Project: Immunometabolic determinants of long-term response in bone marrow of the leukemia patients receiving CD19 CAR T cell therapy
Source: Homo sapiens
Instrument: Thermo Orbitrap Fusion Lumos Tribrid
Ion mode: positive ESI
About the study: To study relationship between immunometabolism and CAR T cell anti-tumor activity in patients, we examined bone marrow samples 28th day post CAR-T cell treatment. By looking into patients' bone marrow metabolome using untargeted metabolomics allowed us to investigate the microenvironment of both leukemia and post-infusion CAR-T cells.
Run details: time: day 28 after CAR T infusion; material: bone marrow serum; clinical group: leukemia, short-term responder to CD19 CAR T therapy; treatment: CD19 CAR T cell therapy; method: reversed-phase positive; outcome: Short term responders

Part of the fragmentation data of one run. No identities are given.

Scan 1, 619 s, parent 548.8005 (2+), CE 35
major (>10%): 104.1069; 184.0732; 520.3389; 577.2570; 502.3286; 548.7992; 86.0963; 576.2583; 521.2302; 521.3419; 578.2576; 338.1651 | minor (<10%): 503.3319; 124.9996; 105.1102; 240.0994; 259.0011; 522.2314; 517.1851; 314.0296; 185.0767; 518.1838; 539.7932; 337.2737

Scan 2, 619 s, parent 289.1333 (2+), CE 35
major (>10%): 240.0992; 184.0730; 86.0961; 178.2860; 104.1067; 124.9994; 259.0010; 67.0540; 338.1645; 81.0695; 95.0852; 217.9382; 289.1314; 181.0258; 315.0272; 241.1025; 167.0225 | minor (<10%): 190.0031; 141.9821; 69.0697; 280.1263; 93.0695; 185.0765; 169.0852; 79.0540; 178.2954; 277.0117; 175.9872

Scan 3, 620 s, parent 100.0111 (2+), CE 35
major (>10%): 60.0441; 43.0176; 59.0601; 55.0540; 178.2883; 42.0336 | minor (<10%): 72.0804; 44.0493; 58.0284; 58.0650; 44.0130; 56.0493; 72.0442; 77.0413

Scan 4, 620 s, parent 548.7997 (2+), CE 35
major (>10%): 104.1068; 184.0732; 520.3386; 578.2570; 521.3422; 86.0963; 502.3282; 550.3069; 577.2568; 503.3318; 579.2596 | minor (<10%): 185.0768; 105.1101; 522.2329; 521.2300; 522.3450; 338.1653; 178.2889; 524.3702; 124.9998; 576.2560; 240.0997; 259.0010; 339.1676; 316.0248; 580.2488; 523.2366; 504.3342

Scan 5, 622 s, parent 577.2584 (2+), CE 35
major (>10%): 577.2571; 521.2299; 104.1066; 338.1643 | minor (<10%): 86.0961; 147.0800; 184.0728; 148.0834; 379.5873; 405.1519; 259.0008; 518.1832; 257.4769; 404.1490; 536.2271; 255.9537; 379.0885; 380.0879; 547.7196; 394.1917; 379.1912; 271.9824; 226.0396; 284.0547; 548.2208; 238.4700; 237.9706; 403.1474

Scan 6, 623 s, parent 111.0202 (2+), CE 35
major (>10%): 88.5029; 116.9616; 100.0109; 42.0337; 97.5082; 134.9721; 75.9351 | minor (<10%): 157.9881; 58.9324; 79.4975; 93.9456; 85.9433

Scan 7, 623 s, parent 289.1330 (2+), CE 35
major (>10%): 184.0730; 240.0992; 86.0962; 104.1067; 124.9995; 81.0696; 67.0540; 338.1650; 95.0852; 259.0008; 181.0257; 289.1320; 315.0279; 130.9998; 217.9384; 280.1259; 167.0226; 109.1007; 277.0118; 93.0697; 255.9543; 79.0541; 178.2856 | minor (<10%): 256.0235; 141.9820; 102.0910; 256.0941; 190.0029

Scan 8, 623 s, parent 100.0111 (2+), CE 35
major (>10%): 55.0540; 43.0177; 72.0805; 44.0493; 77.0414; 44.0129; 58.0649; 72.0441; 42.0337; 178.2880; 41.0385 | minor (<10%): 75.0260; 56.0492; 44.0211; 70.0650; 82.0649; 83.0852; 59.0310; 55.0177; 57.0697; 58.0286; 178.4839; 61.0102; 109.0444; 153.1209; 48.2109; 64.7625; 53.0385

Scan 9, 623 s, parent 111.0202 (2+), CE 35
major (>10%): 88.5029; 116.9616; 100.0108; 42.0337; 97.5081; 134.9720; 75.9351 | minor (<10%): 157.9880; 58.9324; 89.0045; 100.5125; 93.9456; 79.4974; 85.9432; 117.9649

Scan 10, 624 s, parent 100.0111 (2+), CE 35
major (>10%): 60.0441; 43.0177; 59.0601; 55.0540; 42.0336; 72.0805 | minor (<10%): 178.2877; 44.0493; 58.0648; 58.0285; 44.0130; 57.0571; 56.0493; 77.0415; 72.0443; 83.0854

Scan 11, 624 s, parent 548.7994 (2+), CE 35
major (>10%): 104.1069; 184.0733; 520.3391; 577.2571; 502.3286; 548.7994; 86.0963; 576.2586; 578.2581; 521.2299; 521.3423 | minor (<10%): 338.1650; 149.6101; 503.3313; 149.6205; 105.1102; 149.6003; 539.7933; 530.2344; 124.9997; 240.0995; 149.6303; 522.2325; 123.0804; 489.2850; 185.0767; 259.0008; 255.9546

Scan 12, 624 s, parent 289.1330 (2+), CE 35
major (>10%): 240.0992; 184.0730; 86.0962; 169.0855; 104.1067; 124.9995; 259.0008; 81.0696; 67.0539; 338.1646; 95.0852; 315.0274; 181.0261; 241.1028; 227.1272; 101.0594; 109.0645; 273.1330; 69.0696; 127.0749; 175.9874; 178.2899; 102.0909; 79.0539 | minor (<10%): 93.0696; 217.9374; 226.0403; 167.1062

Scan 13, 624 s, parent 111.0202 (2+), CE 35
major (>10%): 88.5029; 116.9616; 100.0108; 42.0337; 97.5081; 134.9721; 75.9351; 157.9880 | minor (<10%): 58.9324; 100.5125; 89.0046; 93.9456; 85.9433; 79.4975

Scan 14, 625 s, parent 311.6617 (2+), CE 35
major (>10%): 219.0565; 149.6133; 240.0991; 184.0731; 149.6029; 149.6233; 95.0852; 104.1067; 86.0961; 123.0801; 67.0540; 81.0696; 201.0459; 149.6333; 109.1007; 259.0012; 105.0695; 149.5934; 97.0645; 71.0853; 315.0279; 97.1007; 123.1165; 159.0200; 93.0696; 111.0801; 69.0697; 237.1109

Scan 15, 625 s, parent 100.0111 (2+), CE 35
major (>10%): 60.0442; 43.0177; 59.0602; 55.0540; 42.0337; 149.6113 | minor (<10%): 72.0805; 149.6216; 149.6011; 44.0494; 149.6314; 58.0285; 44.0130; 58.0649; 83.0853; 149.5925; 149.6415; 178.2904; 149.6490; 77.0415; 56.0494; 72.0442; 59.0309

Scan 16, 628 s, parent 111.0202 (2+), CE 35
major (>10%): 116.9617; 88.5030; 100.0110; 134.9723; 42.0337; 97.5082; 157.9884; 75.9352 | minor (<10%): 58.9324; 93.9457; 79.4975; 91.0055; 85.9434; 178.2861; 117.9696; 115.9640

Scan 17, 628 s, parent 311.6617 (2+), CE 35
major (>10%): 219.0565; 149.6165; 149.6060; 149.6265; 95.0852; 240.0993; 201.0459; 149.5963; 104.1066; 109.1009; 97.0645; 123.1164; 86.0962; 149.6357; 123.0801; 184.0728; 105.0696; 67.0540; 149.0954; 237.1104; 111.0801; 121.1008; 259.0005; 124.9996; 149.5878; 83.0853; 107.0852; 178.2847

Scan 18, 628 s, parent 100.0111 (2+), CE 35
major (>10%): 55.0540; 43.0177; 72.0805; 44.0493; 58.0649; 77.0414; 42.0336; 58.0285; 56.0493 | minor (<10%): 83.0853; 70.0649; 44.0129; 44.0211; 57.0571; 57.0445; 72.0443; 178.2854; 82.0648; 44.8322; 69.0333; 55.0177; 104.0886; 71.3003; 57.0698; 41.0384; 43.8948; 68.9943; 64.8819

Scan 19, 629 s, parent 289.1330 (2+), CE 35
major (>10%): 184.0730; 240.0992; 86.0961; 104.1066; 124.9995; 149.6110; 67.0539; 81.0696; 149.6213; 95.0852; 338.1646; 259.0009; 149.6009; 149.6313; 181.0255; 167.0222; 280.1266; 277.0113; 109.1011; 69.0697; 256.0933; 102.0912; 315.0272; 289.1299 | minor (<10%): 217.9382; 175.9875; 93.0696; 256.0236

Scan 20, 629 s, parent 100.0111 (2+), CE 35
major (>10%): 60.0442; 43.0177; 59.0602; 55.0540; 42.0337; 72.0805 | minor (<10%): 178.2835; 178.2935; 44.0493; 83.0853; 58.0649; 44.0130; 56.0493; 72.0442; 70.0648; 77.0415; 58.0286

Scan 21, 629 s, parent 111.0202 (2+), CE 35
major (>10%): 88.5030; 116.9617; 100.0110; 42.0337; 97.5082; 134.9723; 75.9352; 157.9884 | minor (<10%): 58.9324; 89.0046; 93.9457; 100.5126; 79.4975; 85.9433

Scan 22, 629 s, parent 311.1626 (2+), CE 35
major (>10%): 149.6159; 149.6058; 240.0994; 149.6261; 184.0727; 149.5962; 104.1065; 95.0851; 86.0962; 109.1008; 123.0799; 81.0695; 149.6354; 149.5784; 97.0646; 149.5869; 219.0565; 149.6442; 121.1008; 149.6534; 237.1113; 315.0281; 259.0015; 133.1008; 264.8766; 241.1034; 290.1340; 139.0751

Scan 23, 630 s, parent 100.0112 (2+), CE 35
major (>10%): 60.0442; 59.0602; 43.0177; 55.0540; 42.0337; 178.2914; 72.0805 | minor (<10%): 44.0493; 77.0415; 178.2816; 44.0130; 75.0258; 57.0571; 58.0650; 83.0853; 44.0210; 59.0310; 58.0285; 61.0102; 72.0442

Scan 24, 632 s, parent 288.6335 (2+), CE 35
major (>10%): 184.0730; 240.0993; 86.0962; 104.1066; 149.6108; 81.0696; 124.9995; 113.0594; 149.6212; 67.0540; 95.0852; 149.6010; 149.6311; 338.1648; 192.1094; 97.0644; 109.1009; 107.0852; 133.1006; 130.9997; 123.0800; 280.1266; 246.1568; 253.1434; 169.1218; 256.0941; 259.0000; 218.1250

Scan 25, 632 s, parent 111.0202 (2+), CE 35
major (>10%): 116.9617; 100.0110; 88.5030; 134.9723; 42.0337; 97.5082; 157.9883; 75.9352 | minor (<10%): 58.9325; 93.9457; 79.4975; 91.0055; 85.9434; 117.9696; 115.9639; 178.2918; 102.9461

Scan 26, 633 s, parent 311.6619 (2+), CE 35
major (>10%): 219.0567; 149.6136; 95.0852; 149.6238; 149.6037; 201.0457; 109.1008; 149.5943; 123.0801; 97.0646; 149.6332; 81.0695; 107.0852; 67.0539; 121.1009; 109.0645; 193.0833; 178.2918; 259.0006; 69.0696; 123.1166; 104.1067; 105.0696; 315.0272; 149.5765; 111.0801; 184.0728; 149.5857

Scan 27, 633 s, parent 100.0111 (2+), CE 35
major (>10%): 55.0540; 72.0805; 43.0177; 44.0493; 83.0852; 77.0414; 58.0285 | minor (<10%): 178.2876; 70.0649; 58.0650; 44.0211; 44.0130; 42.0337; 75.0257; 72.0441; 57.0697; 57.0571; 82.0648; 56.0493; 41.0386; 79.0206; 133.9372; 69.0331; 46.9993; 50.0166; 89.4437; 71.5368; 67.9117

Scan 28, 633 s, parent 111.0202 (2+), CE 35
major (>10%): 88.5029; 116.9616; 100.0109; 42.0337; 97.5081; 134.9721; 75.9351 | minor (<10%): 157.9880; 58.9324; 89.0045; 100.5126; 93.9456; 85.9433; 79.4975

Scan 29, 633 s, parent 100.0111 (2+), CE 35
major (>10%): 60.0442; 43.0177; 59.0602; 55.0540; 42.0337; 178.2847; 72.0805 | minor (<10%): 44.0493; 178.2946; 58.0285; 58.0649; 83.0853; 44.0130; 72.0443; 44.0211; 75.0259; 70.0649

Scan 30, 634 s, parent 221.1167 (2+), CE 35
major (>10%): 149.6146; 149.6062; 149.6231; 221.1166; 149.5982; 119.0851; 105.0695; 161.1319; 95.0851; 175.1115; 190.9983; 149.6310; 150.0990; 93.0696; 123.0799; 121.1009; 111.0437; 109.1009; 180.1019; 154.9999; 161.0955; 149.6383; 116.9616; 133.1009; 175.1480; 57.0697; 147.1167; 109.0646

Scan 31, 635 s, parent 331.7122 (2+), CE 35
major (>10%): 240.0994; 314.0300; 315.0280; 256.0241; 95.0852; 104.1067; 259.0014; 71.0853; 291.1486; 81.0696; 195.0356; 86.0961; 184.0731; 167.0224; 169.0855; 109.1008; 83.0853; 258.0034; 308.6599; 309.1594; 267.8710; 300.1541; 97.1008; 360.2075; 178.2848; 67.0539; 85.1009; 277.0122

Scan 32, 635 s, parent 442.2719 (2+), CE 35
major (>10%): 285.2423; 506.3604; 184.0730; 86.0961; 360.1710; 104.1067; 178.2846; 286.2455; 304.1442; 507.3637; 442.2751; 240.0994; 581.2893; 322.1548; 95.0852; 525.2618; 580.2914; 109.1009 | minor (<10%): 124.9994; 81.0696; 178.2945; 189.0050; 582.2883; 359.1730; 259.0010; 330.1594; 432.7663; 286.1339

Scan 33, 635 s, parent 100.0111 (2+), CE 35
major (>10%): 60.0442; 59.0601; 43.0177; 55.0540; 42.0337; 72.0805 | minor (<10%): 44.0493; 58.0649; 44.0129; 83.0853; 77.0415; 75.0259; 178.2897; 57.0571; 44.0210; 41.0385; 58.0286; 55.0177; 70.0648; 59.0311; 82.0647; 59.9403; 72.0442; 79.0210

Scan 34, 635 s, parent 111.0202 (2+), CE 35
major (>10%): 88.5030; 116.9617; 100.0110; 42.0337; 97.5083; 134.9723; 75.9352 | minor (<10%): 157.9884; 58.9325; 89.0047; 85.9434; 100.5126; 79.4975; 93.9457; 149.6158

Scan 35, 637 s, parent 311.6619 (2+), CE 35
major (>10%): 219.0567; 178.2859; 123.0801; 109.1008; 201.0456; 95.0852; 97.0644; 121.1006; 83.0852; 237.1096; 69.0696; 240.0994; 123.1164; 93.0695; 107.0855; 105.0696; 104.1068; 81.0696; 111.0440; 209.1166; 95.0489 | minor (<10%): 86.0961; 99.0802; 137.0956; 91.0537; 71.0854; 67.0539; 293.2124

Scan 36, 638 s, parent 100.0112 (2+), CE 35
major (>10%): 55.0540; 72.0805; 43.0177; 44.0493; 58.0649 | minor (<10%): 72.0441; 83.0852; 77.0414; 42.0337; 58.0286; 44.0211; 70.0649; 178.2869; 61.0103; 56.0493; 55.0177; 57.0571; 44.0130; 69.0332; 82.0651; 48.1822; 48.2410; 93.0364; 96.0001; 101.5971; 116.4689; 186.6480; 68.9944

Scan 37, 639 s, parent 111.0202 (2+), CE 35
major (>10%): 88.5029; 116.9616; 100.0109; 42.0337; 97.5082; 134.9721; 75.9351; 157.9880 | minor (<10%): 58.9324; 79.4975; 93.9456; 85.9433

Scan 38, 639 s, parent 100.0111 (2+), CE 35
major (>10%): 60.0442; 59.0602; 43.0177; 55.0540; 42.0337; 72.0805 | minor (<10%): 44.0493; 58.0285; 83.0853; 70.0649; 44.0129; 58.0650; 57.0572; 77.0416

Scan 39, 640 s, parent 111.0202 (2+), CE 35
major (>10%): 116.9616; 100.0108; 88.5029; 134.9721; 42.0337; 97.5082; 157.9880; 75.9351 | minor (<10%): 58.9324; 100.5126; 93.9456; 91.0053; 79.4975; 85.9432; 89.0046; 117.9694; 102.9459

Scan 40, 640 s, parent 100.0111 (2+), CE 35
major (>10%): 60.0442; 59.0602; 43.0177; 55.0541; 42.0337; 72.0805 | minor (<10%): 44.0493; 178.2882; 58.0649; 44.0130; 58.0285; 56.0493; 70.0649; 77.0416; 83.0853; 57.0572; 59.0309

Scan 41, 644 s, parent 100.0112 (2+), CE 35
major (>10%): 55.0540; 72.0805; 43.0177; 44.0493; 83.0852; 77.0414; 58.0649; 42.0336 | minor (<10%): 70.0649; 57.0571; 58.0286; 178.2882; 61.0102; 72.0441; 44.0130; 82.0649; 59.0309; 56.0492; 55.0177; 57.0696; 44.0211; 68.9946; 79.0206; 69.0332; 41.0385; 59.7883; 70.9444; 89.2814

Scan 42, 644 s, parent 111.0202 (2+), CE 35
major (>10%): 88.5029; 116.9616; 100.0109; 42.0337; 97.5081; 134.9721; 75.9351 | minor (<10%): 157.9880; 58.9324; 79.4974; 85.9433; 91.0055; 93.9456

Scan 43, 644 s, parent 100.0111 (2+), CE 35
major (>10%): 59.0601; 60.0442; 43.0177; 55.0540; 42.0337; 72.0805; 178.2924 | minor (<10%): 44.0493; 178.2822; 56.0493; 58.0649; 83.0852; 77.0414; 70.0648; 57.0572; 44.0130; 82.0647; 72.0441; 58.0285; 59.0310; 93.0366

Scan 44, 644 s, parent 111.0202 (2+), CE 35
major (>10%): 149.6107; 149.6210; 149.6006; 149.6305; 43.0177; 83.0601; 42.0337; 149.5916; 113.1072; 178.2884; 149.6392; 149.5821; 89.0047; 149.5735; 149.6485; 149.6573; 149.5653; 61.1252; 89.0527; 70.0648; 184.0559; 114.9551; 86.8007; 57.2547; 131.8878; 47.6400; 49.9231; 85.3810

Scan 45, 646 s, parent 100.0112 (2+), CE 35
major (>10%): 59.0602; 43.0177; 60.0442; 55.0540; 42.0337; 72.0805; 149.6159; 149.6057 | minor (<10%): 44.0493; 149.6256; 149.5964; 70.0648; 58.0649; 77.0414; 83.0852; 149.6346; 178.2878; 44.0130; 58.0285; 59.0309; 149.5875; 72.0442; 57.0571; 149.5787; 149.6432; 61.0103; 57.0697; 58.9324

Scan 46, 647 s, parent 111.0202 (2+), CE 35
major (>10%): 116.9617; 100.0110; 88.5030; 134.9723; 42.0337; 97.5083; 157.9884; 75.9352 | minor (<10%): 93.9457; 58.9325; 91.0054; 79.4976; 117.9695; 85.9433; 43.0177; 102.9461

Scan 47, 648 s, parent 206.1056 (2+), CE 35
major (>10%): 115.9638; 116.9715; 165.9906 | minor (<10%): 98.9610; 133.9743; 156.9903; 184.0013; 97.9532; 165.1131; 84.9454; 74.9372

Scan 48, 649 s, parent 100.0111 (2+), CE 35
major (>10%): 55.0540; 72.0804; 43.0176; 44.0493; 178.2834; 77.0414; 178.2934; 58.0648; 70.0648 | minor (<10%): 83.0852; 58.0285; 42.0336; 56.0492; 44.0130; 61.0103; 57.0571; 44.0210; 85.0882; 82.0648; 57.0446; 72.0440; 75.0258; 53.0384; 81.0696; 41.0384; 59.0309; 89.3541; 103.1925

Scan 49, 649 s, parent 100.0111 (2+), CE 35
major (>10%): 59.0601; 60.0442; 43.0177; 55.0540; 42.0337; 72.0805 | minor (<10%): 44.0493; 178.2932; 178.2832; 44.0129; 58.0649; 83.0852; 56.0492; 70.0648; 77.0414; 57.0571; 58.0285; 72.0441

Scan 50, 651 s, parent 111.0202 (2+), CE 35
major (>10%): 116.9617; 100.0109; 88.5030; 134.9723; 42.0337; 97.5082; 157.9883; 75.9352 | minor (<10%): 58.9324; 93.9457; 91.0055; 79.4975; 85.9433; 117.9695; 102.9461; 152.9828; 115.9638; 43.0177

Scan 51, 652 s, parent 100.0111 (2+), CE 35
major (>10%): 55.0540; 72.0804; 43.0177; 178.2847; 44.0493; 42.0336; 77.0414; 58.0648; 178.2947; 83.0852 | minor (<10%): 70.0648; 56.0493; 58.0523; 57.0571; 72.0679; 58.0284; 44.0211; 57.0446; 44.0130; 72.0442; 61.0102; 82.0649; 57.0696; 59.0310; 70.0668; 75.0258; 41.0385; 79.0206
